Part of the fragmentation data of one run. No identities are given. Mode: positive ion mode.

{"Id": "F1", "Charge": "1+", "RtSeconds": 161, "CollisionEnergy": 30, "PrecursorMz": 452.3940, "x": [83.9674, 89.0601, 159.8107, 173.1533, 220.7746, 236.1914, 251.9020, 272.9256, 302.7848, 440.1653], "intensity": [28, 83, 32, 38, 28, 35, 41, 29, 100, 30]}

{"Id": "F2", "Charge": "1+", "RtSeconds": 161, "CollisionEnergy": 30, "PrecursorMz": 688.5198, "x": [62.0168, 89.0601, 133.0856, 166.1585, 193.1581, 284.0180, 293.8405, 302.7854, 494.8261, 507.9134, 532.3829, 610.1561, 626.2401, 649.6633], "intensity": [29, 100, 55, 22, 26, 23, 22, 39, 26, 23, 28, 24, 27, 29]}

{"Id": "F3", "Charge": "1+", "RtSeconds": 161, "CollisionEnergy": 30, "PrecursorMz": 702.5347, "x": [89.0601, 103.0190, 117.0592, 127.9097, 133.0855, 216.0539, 232.0555, 273.8315, 302.7806, 302.7989, 314.3312, 449.1243, 687.1288], "intensity": [100, 41, 34, 35, 55, 36, 34, 32, 74, 83, 33, 40, 38]}

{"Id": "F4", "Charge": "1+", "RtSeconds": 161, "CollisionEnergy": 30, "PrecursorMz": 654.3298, "x": [55.0552, 58.9606, 130.8372, 150.8807, 277.8526, 302.7975, 538.8812, 550.4354, 634.1199], "intensity": [41, 46, 45, 51, 46, 100, 49, 50, 50]}

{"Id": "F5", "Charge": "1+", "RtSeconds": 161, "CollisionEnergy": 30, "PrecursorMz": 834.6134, "x": [62.0354, 131.0181, 147.0247, 165.9639, 211.8879, 211.9008, 262.1644, 302.7951, 375.3760, 383.1192, 501.4628, 702.8968], "intensity": [27, 19, 18, 19, 60, 100, 23, 37, 20, 22, 18, 23]}

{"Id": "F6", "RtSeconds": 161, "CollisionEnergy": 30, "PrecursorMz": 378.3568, "x": [62.0402, 118.9424, 169.8914, 302.7901], "intensity": [53, 38, 44, 100]}

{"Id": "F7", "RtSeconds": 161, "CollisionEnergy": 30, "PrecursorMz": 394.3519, "x": [195.1221, 276.1183, 302.7834, 302.8045, 390.0605], "intensity": [35, 36, 100, 63, 34]}

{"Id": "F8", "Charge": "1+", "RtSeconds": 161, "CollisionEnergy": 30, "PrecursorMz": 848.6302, "x": [62.0748, 78.9276, 163.0170, 173.0366, 196.8812, 210.8906, 210.9034, 233.9546, 302.7845, 302.8027, 538.4795, 649.9680, 838.3157], "intensity": [9, 8, 10, 9, 9, 100, 16, 10, 21, 19, 10, 10, 9]}

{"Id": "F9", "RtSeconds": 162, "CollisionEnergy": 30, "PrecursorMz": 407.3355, "x": [89.0600, 154.8104, 174.2117, 184.1060, 302.7872, 331.7802, 397.9604, 405.4199], "intensity": [100, 42, 41, 44, 45, 46, 58, 65]}

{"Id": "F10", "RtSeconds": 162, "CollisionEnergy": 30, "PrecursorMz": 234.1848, "x": [61.9896, 73.0290, 83.0727, 204.1936, 234.1848], "intensity": [10, 13, 9, 10, 100]}

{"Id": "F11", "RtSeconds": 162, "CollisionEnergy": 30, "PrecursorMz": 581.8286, "x": [75.9123, 111.1282, 144.0177, 158.2077, 191.0222, 250.0650, 278.0027, 302.7968], "intensity": [74, 75, 70, 71, 66, 71, 73, 100]}

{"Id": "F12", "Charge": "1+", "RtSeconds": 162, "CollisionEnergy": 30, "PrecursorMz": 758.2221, "x": [108.9231, 214.9148, 214.9261, 216.0783, 234.8387, 598.2658], "intensity": [30, 100, 39, 32, 34, 34]}

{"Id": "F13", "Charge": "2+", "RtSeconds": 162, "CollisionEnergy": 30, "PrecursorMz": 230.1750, "x": [56.5015, 60.0202, 66.4481, 72.7999, 72.8498, 86.5183, 126.1382, 129.4525, 156.1272, 195.1374, 213.1117, 214.8424, 214.8541, 230.1758], "intensity": [34, 34, 35, 32, 37, 31, 37, 35, 36, 67, 37, 71, 62, 100]}

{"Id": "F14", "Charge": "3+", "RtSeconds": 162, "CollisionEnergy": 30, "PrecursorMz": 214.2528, "x": [55.5482, 62.1493, 64.6775, 65.9629, 67.3086, 71.8954, 108.1456, 191.0237, 192.7077, 214.2526, 302.7941, 377.9590, 437.5456, 506.6351], "intensity": [14, 14, 13, 13, 14, 13, 13, 63, 13, 100, 16, 12, 14, 16]}

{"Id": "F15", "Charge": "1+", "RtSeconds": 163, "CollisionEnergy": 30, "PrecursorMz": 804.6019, "x": [58.0414, 61.9850, 67.0217, 71.9064, 89.0599, 214.9524, 217.0105], "intensity": [44, 39, 35, 33, 52, 100, 35]}

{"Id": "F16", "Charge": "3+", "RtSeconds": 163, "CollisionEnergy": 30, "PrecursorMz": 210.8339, "x": [94.2141, 128.0191, 134.9302, 138.1013, 147.0501, 149.0594, 150.4525, 154.0893, 197.4716, 214.9574, 302.7938, 310.0925, 473.1431, 480.7542], "intensity": [29, 60, 29, 27, 37, 100, 32, 26, 27, 87, 37, 28, 27, 32]}

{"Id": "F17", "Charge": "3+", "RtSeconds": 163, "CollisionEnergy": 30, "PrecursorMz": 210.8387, "x": [78.0461, 128.0191, 147.0498, 149.0597, 151.0349, 165.0607, 172.2269, 214.2292, 288.0384, 302.7882, 413.7786, 519.3018, 529.6508, 534.1377], "intensity": [23, 44, 29, 73, 27, 30, 23, 100, 22, 48, 23, 27, 25, 24]}

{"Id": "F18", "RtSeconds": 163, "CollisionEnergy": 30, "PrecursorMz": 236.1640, "x": [66.0521, 113.0597, 136.9306, 214.2151, 214.2321, 236.1641], "intensity": [39, 36, 34, 70, 46, 100]}

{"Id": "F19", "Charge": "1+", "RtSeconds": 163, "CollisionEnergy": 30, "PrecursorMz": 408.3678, "x": [62.0620, 89.0601, 111.8978, 137.1510, 141.1322, 194.2055, 211.1408, 270.0493, 296.1661, 302.7872, 339.8771], "intensity": [15, 11, 12, 10, 12, 10, 100, 10, 10, 23, 10]}

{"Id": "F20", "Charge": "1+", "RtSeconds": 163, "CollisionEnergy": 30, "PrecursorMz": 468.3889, "x": [62.0060, 85.9367, 89.0599, 133.0859, 302.7891, 308.0806, 318.1193, 359.1131], "intensity": [46, 36, 100, 57, 45, 37, 41, 39]}

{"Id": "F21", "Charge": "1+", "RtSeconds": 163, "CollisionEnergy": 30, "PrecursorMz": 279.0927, "x": [55.9314, 88.1227, 144.0603, 149.0226, 213.2699, 219.0569, 243.2100, 279.0930], "intensity": [5, 8, 7, 9, 6, 9, 6, 100]}

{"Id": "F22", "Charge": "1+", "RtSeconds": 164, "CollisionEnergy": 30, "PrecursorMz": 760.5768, "x": [89.0599, 137.8306, 140.8333, 281.7579, 281.9356, 285.2527, 302.7793, 302.7990, 384.2657, 472.6901, 554.7803, 653.8940, 701.5189, 724.0364], "intensity": [80, 40, 49, 46, 45, 42, 76, 100, 48, 58, 48, 40, 57, 63]}

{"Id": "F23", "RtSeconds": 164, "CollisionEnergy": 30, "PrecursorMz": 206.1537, "x": [77.0823, 130.9472, 183.0376, 188.1068, 206.1537], "intensity": [6, 7, 10, 10, 100]}

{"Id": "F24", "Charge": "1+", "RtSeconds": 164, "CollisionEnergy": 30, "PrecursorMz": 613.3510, "x": [62.0745, 104.1072, 210.8985, 210.9107, 302.7874, 307.0815, 321.6741, 333.8258, 466.6971, 521.4001, 545.5723], "intensity": [13, 20, 100, 19, 27, 12, 10, 12, 11, 11, 12]}

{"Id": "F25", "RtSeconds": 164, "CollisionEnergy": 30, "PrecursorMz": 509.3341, "x": [62.0736, 142.1699, 210.8743, 210.8930, 210.9083, 210.9583, 230.0639, 302.7928, 347.3523, 353.2546, 391.7896, 466.2909, 484.8318], "intensity": [22, 23, 26, 100, 28, 19, 22, 45, 21, 24, 24, 69, 30]}

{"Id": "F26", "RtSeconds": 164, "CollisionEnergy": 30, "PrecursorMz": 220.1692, "x": [99.0608, 220.1693], "intensity": [7, 100]}

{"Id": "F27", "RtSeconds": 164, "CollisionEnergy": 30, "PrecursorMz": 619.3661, "x": [62.0532, 69.9028, 81.9102, 93.0676, 148.1327, 150.9068, 284.8419, 302.7839, 392.1281, 416.4133, 487.9524, 512.4489, 539.5191], "intensity": [63, 54, 55, 65, 60, 69, 55, 100, 56, 58, 57, 57, 60]}

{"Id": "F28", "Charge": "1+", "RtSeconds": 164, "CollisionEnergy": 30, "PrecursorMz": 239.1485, "x": [62.0852, 89.0600, 92.9657, 106.9979, 109.8880, 133.0857, 210.7539], "intensity": [10, 25, 7, 7, 8, 10, 100]}

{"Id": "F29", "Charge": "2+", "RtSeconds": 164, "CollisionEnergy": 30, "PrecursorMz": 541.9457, "x": [89.0601, 100.0800, 134.0890, 151.4895, 210.7267, 210.7430, 214.6221, 214.6316, 214.6423, 302.7858, 381.7987, 611.6835, 727.1240, 736.8128], "intensity": [20, 20, 21, 20, 33, 100, 23, 43, 34, 41, 27, 23, 22, 21]}

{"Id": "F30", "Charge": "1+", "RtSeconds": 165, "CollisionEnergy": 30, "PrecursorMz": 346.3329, "x": [61.9845, 70.8790, 89.1256, 92.9427, 214.9414, 214.9528, 273.0182, 346.3324], "intensity": [11, 11, 10, 10, 26, 20, 11, 100]}

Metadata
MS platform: Thermo Q Exactive HF-X Orbitrap
Sample: run type: pooled QC; method: data-dependent MS2, positive mode; material: Hep3B Cells; chromatography: Reversed phase; Thermo Accucore C30 (150 x 2.1mm,2.6um)
Data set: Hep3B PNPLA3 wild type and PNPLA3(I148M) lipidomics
